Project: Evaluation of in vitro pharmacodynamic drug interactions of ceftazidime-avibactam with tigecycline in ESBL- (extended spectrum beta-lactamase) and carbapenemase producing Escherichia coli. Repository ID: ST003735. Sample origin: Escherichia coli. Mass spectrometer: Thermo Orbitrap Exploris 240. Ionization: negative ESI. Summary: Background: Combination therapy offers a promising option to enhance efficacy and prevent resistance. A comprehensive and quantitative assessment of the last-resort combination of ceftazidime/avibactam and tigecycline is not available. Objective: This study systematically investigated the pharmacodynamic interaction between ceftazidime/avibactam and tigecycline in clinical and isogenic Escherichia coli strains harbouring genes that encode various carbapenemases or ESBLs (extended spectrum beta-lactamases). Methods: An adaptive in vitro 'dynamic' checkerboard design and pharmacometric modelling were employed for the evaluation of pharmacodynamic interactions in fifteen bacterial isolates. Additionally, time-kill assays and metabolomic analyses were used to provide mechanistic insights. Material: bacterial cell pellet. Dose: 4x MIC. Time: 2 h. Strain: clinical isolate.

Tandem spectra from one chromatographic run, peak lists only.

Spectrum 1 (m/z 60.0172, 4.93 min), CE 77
60.0173 = 100%

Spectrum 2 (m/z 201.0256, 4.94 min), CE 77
59.0139 = 100%
157.0357 = 6%
201.0263 = 4%

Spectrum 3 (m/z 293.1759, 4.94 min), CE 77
71.0139 = 6%
192.1163 = 6%
220.1468 = 49%
221.1549 = 100%
236.1057 = 56%
267.8624 = 3%
293.1770 = 4%

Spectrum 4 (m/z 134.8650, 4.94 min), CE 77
79.4872 = 1%
121.8329 = 1%
134.8655 = 100%

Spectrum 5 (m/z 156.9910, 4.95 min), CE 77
59.0139 = 100%
93.0421 = 9%
108.9248 = 10%

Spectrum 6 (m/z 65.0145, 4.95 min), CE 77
65.0146 = 100%

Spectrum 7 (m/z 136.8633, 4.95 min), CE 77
53.0386 = 4%
90.0957 = 6%
136.8628 = 100%

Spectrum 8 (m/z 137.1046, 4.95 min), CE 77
90.0957 = 1%
137.1047 = 100%

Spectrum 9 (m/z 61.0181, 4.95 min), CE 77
61.0182 = 100%

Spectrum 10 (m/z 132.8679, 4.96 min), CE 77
41.0634 = 1%
52.9199 = 1%
66.0096 = 3%
107.1083 = 1%
132.8680 = 100%

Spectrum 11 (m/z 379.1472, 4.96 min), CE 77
54.9575 = 6%
56.9203 = 6%
72.0094 = 7%
153.0653 = 51%
170.0919 = 100%

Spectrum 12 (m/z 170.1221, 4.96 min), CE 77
72.0092 = 38%
97.0755 = 6%
109.0756 = 10%
153.0654 = 100%

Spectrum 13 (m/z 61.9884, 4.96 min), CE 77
45.9935 = 7%
61.9884 = 100%

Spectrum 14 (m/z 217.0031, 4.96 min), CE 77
59.0139 = 100%
174.9929 = 30%
182.9886 = 8%
205.9806 = 8%

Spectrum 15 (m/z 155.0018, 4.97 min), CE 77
50.9780 = 92%
55.3925 = 82%
65.5309 = 85%
103.5023 = 92%
120.0253 = 83%
122.8113 = 100%

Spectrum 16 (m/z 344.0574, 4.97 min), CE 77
53.5030 = 31%
91.3786 = 25%
153.0655 = 45%
163.3359 = 25%
164.8825 = 25%
170.0927 = 100%

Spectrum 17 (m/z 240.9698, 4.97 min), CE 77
59.0139 = 100%
76.4015 = 11%
83.8016 = 9%
102.5851 = 9%
127.6134 = 9%
139.0967 = 9%

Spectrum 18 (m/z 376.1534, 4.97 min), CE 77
52.7625 = 69%
53.7057 = 73%
68.1245 = 69%
115.9258 = 81%
124.7662 = 100%
152.4988 = 90%
250.5039 = 70%
267.0226 = 81%
312.0113 = 81%

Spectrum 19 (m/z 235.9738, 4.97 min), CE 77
59.0138 = 100%
79.0201 = 8%
79.9731 = 10%
157.0936 = 10%

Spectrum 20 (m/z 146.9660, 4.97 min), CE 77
45.9935 = 4%
61.9884 = 100%

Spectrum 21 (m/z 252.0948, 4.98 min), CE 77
71.9338 = 5%
72.0095 = 11%
153.0653 = 55%
170.0920 = 100%

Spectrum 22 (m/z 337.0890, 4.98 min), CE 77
61.9884 = 100%
94.2805 = 18%
96.0213 = 17%
105.9061 = 16%
126.7884 = 16%

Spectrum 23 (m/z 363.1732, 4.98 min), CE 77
72.0089 = 13%
153.0654 = 47%
170.0920 = 100%

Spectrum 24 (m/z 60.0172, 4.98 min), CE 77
60.0173 = 100%

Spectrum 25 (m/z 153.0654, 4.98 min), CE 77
56.6675 = 14%
69.6522 = 14%
94.4836 = 13%
109.0755 = 100%
119.8906 = 14%
128.3900 = 13%
153.0649 = 82%

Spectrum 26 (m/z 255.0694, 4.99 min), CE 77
61.9884 = 100%
128.9428 = 3%
149.8975 = 3%

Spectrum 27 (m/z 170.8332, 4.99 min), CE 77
70.9838 = 5%
72.0094 = 18%
73.0075 = 7%
73.0123 = 37%
84.9285 = 6%
109.0762 = 7%
110.0789 = 12%
153.0659 = 13%
154.0688 = 100%
170.8334 = 16%

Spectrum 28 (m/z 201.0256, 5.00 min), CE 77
59.0139 = 100%
157.0357 = 5%
201.0256 = 7%

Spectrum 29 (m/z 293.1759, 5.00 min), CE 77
71.0141 = 6%
192.1156 = 9%
193.1595 = 3%
220.1472 = 58%
221.1548 = 100%
236.1055 = 58%

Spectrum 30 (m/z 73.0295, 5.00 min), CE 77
73.0296 = 100%

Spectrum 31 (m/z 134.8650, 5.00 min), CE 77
40.7678 = 1%
55.2942 = 1%
57.1954 = 1%
60.4464 = 2%
73.2059 = 2%
75.7589 = 1%
77.7298 = 1%
132.7701 = 1%
134.8655 = 100%

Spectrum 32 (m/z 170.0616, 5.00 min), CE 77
72.0092 = 42%
97.0757 = 7%
109.0755 = 11%
153.0655 = 100%

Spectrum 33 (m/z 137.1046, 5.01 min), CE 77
46.0016 = 1%
90.0959 = 1%
137.1047 = 100%

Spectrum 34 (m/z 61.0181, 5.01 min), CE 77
61.0181 = 100%

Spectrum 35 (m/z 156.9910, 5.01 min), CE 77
54.0610 = 9%
59.0139 = 100%
60.0855 = 8%
112.9230 = 9%

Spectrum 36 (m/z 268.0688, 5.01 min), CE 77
72.0092 = 14%
153.0654 = 38%
170.0916 = 100%

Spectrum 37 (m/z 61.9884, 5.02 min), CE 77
45.9935 = 6%
61.9884 = 100%

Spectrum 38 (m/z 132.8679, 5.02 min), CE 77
47.8577 = 2%
50.7969 = 2%
52.0427 = 1%
55.7830 = 2%
78.3596 = 2%
95.9588 = 2%
132.8680 = 100%

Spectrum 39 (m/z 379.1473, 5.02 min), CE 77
62.6932 = 7%
72.0094 = 9%
76.8524 = 8%
153.0650 = 55%
170.0920 = 100%

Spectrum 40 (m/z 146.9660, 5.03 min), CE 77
45.9935 = 4%
61.9884 = 100%

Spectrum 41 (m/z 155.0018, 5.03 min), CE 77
91.7733 = 100%
109.5836 = 96%
116.8020 = 94%

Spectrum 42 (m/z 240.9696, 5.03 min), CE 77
59.0139 = 100%
104.9833 = 8%
132.9152 = 7%

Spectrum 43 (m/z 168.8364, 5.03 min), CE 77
72.0091 = 41%
96.0724 = 8%
108.0726 = 16%
152.0620 = 100%
168.8365 = 23%

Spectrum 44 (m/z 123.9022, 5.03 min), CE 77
41.0145 = 7%
82.0412 = 8%
123.9021 = 100%

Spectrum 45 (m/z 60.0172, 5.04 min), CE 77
60.0173 = 100%

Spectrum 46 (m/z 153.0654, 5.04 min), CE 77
84.0525 = 14%
101.9459 = 14%
109.0755 = 87%
153.0659 = 100%

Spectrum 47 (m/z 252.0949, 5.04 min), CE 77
56.0592 = 5%
72.0094 = 17%
153.0655 = 46%
157.8633 = 6%
170.0919 = 100%

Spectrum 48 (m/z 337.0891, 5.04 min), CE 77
56.6680 = 22%
61.9884 = 100%
65.8523 = 21%
79.8010 = 26%

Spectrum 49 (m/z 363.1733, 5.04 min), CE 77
72.0091 = 11%
79.4493 = 4%
153.0656 = 32%
170.0919 = 100%

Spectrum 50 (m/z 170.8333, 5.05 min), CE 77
72.0092 = 17%
73.0126 = 33%
153.0657 = 25%
154.0691 = 100%
170.8334 = 72%

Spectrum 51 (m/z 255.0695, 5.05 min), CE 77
58.9041 = 3%
61.9884 = 100%
144.1396 = 5%
211.8409 = 3%

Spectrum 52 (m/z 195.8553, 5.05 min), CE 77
61.9883 = 100%
69.7909 = 9%
75.3992 = 8%
94.4056 = 8%
105.9741 = 8%
140.4377 = 10%
175.2376 = 9%

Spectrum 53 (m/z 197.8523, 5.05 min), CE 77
45.4399 = 7%
61.9885 = 100%
72.4629 = 6%
77.8717 = 6%
168.0920 = 7%

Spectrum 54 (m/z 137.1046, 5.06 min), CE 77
46.0016 = 1%
90.0958 = 1%
137.1046 = 100%

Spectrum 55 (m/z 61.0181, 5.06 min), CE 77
61.0181 = 100%

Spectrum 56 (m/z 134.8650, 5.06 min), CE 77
41.0647 = 1%
49.0037 = 1%
53.0119 = 2%
68.8841 = 1%
134.8656 = 100%

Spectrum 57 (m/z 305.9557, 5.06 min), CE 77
72.0093 = 67%
91.9023 = 30%
153.0655 = 68%
170.0920 = 100%
172.9052 = 32%
269.9800 = 78%

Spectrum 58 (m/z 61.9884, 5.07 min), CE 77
45.9935 = 7%
61.9884 = 100%

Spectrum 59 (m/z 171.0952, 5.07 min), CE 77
72.0092 = 12%
73.0128 = 17%
110.0792 = 8%
154.0688 = 100%
171.0952 = 50%

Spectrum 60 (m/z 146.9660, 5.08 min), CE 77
45.9935 = 4%
61.9884 = 100%

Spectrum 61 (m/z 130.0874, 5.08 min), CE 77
130.0415 = 2%
130.0874 = 100%

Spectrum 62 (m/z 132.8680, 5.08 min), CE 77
50.6116 = 2%
68.4026 = 2%
71.3348 = 1%
132.8680 = 100%

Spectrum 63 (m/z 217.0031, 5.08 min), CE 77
59.0138 = 100%
102.3867 = 6%
163.6021 = 6%
166.4314 = 6%
171.4073 = 6%
174.9929 = 25%
197.0570 = 7%

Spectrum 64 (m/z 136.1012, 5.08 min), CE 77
40.6025 = 4%
40.9889 = 4%
71.8788 = 4%
85.8006 = 4%
136.1010 = 100%

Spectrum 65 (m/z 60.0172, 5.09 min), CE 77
60.0172 = 100%

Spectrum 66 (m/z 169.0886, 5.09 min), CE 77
72.0093 = 69%
108.0729 = 18%
120.8994 = 14%
152.0612 = 100%
169.0875 = 80%

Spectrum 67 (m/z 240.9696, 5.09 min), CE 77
59.0139 = 100%
61.2742 = 7%
88.7768 = 6%
144.1013 = 7%
155.2709 = 7%

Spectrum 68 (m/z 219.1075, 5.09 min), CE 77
66.1332 = 6%
73.4209 = 5%
87.8918 = 5%
98.5979 = 5%
107.8261 = 5%
118.0252 = 5%
137.1047 = 100%
180.3694 = 5%

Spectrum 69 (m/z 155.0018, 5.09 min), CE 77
51.8814 = 91%
56.6173 = 87%
58.1198 = 88%
68.0421 = 85%
78.4358 = 89%
79.7725 = 94%
120.6366 = 82%
136.6777 = 100%

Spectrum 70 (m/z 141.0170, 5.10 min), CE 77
59.0139 = 100%

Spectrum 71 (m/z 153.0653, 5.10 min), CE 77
54.5294 = 29%
105.4989 = 33%
109.0756 = 72%
153.0658 = 100%

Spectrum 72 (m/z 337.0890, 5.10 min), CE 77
53.4912 = 43%
61.9884 = 100%
76.6620 = 43%
99.1010 = 45%
161.7221 = 43%
218.5259 = 43%
287.5845 = 44%

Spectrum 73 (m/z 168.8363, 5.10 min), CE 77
72.0092 = 50%
72.9380 = 20%
152.0622 = 100%
168.8358 = 93%

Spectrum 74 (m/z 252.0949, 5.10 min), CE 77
62.0512 = 9%
72.0091 = 12%
88.0619 = 10%
153.0517 = 9%
153.0641 = 48%
160.9329 = 12%
169.2122 = 9%
170.0916 = 100%

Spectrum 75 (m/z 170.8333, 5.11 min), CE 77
50.0032 = 8%
72.0093 = 12%
73.0127 = 13%
154.0691 = 46%
170.8333 = 100%

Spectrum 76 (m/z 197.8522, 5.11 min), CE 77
57.0784 = 4%
61.9884 = 100%
67.9887 = 4%
92.9730 = 4%

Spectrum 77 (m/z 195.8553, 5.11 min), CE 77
55.6059 = 5%
61.9884 = 100%
66.7295 = 5%
74.6351 = 5%
81.6407 = 6%
85.6724 = 6%

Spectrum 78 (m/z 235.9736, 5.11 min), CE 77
50.4974 = 8%
59.0139 = 100%
69.2041 = 9%
86.3774 = 9%
89.3409 = 9%
92.3882 = 8%
95.4111 = 9%
95.4189 = 8%
177.0924 = 17%

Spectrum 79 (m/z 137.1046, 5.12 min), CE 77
46.0016 = 1%
90.0958 = 1%
137.1047 = 100%

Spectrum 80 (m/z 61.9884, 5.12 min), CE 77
45.9935 = 8%
61.9884 = 100%

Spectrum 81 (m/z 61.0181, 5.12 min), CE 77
44.0064 = 1%
61.0181 = 100%

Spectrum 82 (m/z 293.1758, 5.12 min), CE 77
71.0140 = 5%
102.9381 = 4%
192.1161 = 8%
193.1595 = 7%
220.1470 = 60%
221.1548 = 100%
236.1056 = 51%

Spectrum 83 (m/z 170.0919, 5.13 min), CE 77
72.0092 = 41%
97.0758 = 6%
109.0758 = 6%
153.0655 = 100%
170.0920 = 74%

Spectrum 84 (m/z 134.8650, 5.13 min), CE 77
50.1466 = 2%
52.1196 = 2%
59.5280 = 2%
83.4194 = 2%
87.9799 = 2%
88.3477 = 2%
94.1612 = 2%
106.2230 = 2%
134.8655 = 100%

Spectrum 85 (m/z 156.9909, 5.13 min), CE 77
59.0139 = 100%
112.9228 = 12%

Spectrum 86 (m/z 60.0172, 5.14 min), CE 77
60.0173 = 100%

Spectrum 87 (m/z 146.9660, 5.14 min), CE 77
45.9935 = 3%
61.9884 = 100%

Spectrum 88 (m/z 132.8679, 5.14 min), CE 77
43.1018 = 2%
53.5218 = 2%
77.1769 = 2%
96.6583 = 2%
132.8680 = 100%

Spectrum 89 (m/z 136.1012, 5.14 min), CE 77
40.1245 = 2%
45.3140 = 2%
49.6294 = 3%
77.9543 = 3%
87.9649 = 3%
136.1010 = 100%

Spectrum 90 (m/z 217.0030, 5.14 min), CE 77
59.0139 = 100%
146.0767 = 7%
174.9926 = 25%
217.0025 = 11%

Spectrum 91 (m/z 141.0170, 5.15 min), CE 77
59.0139 = 100%
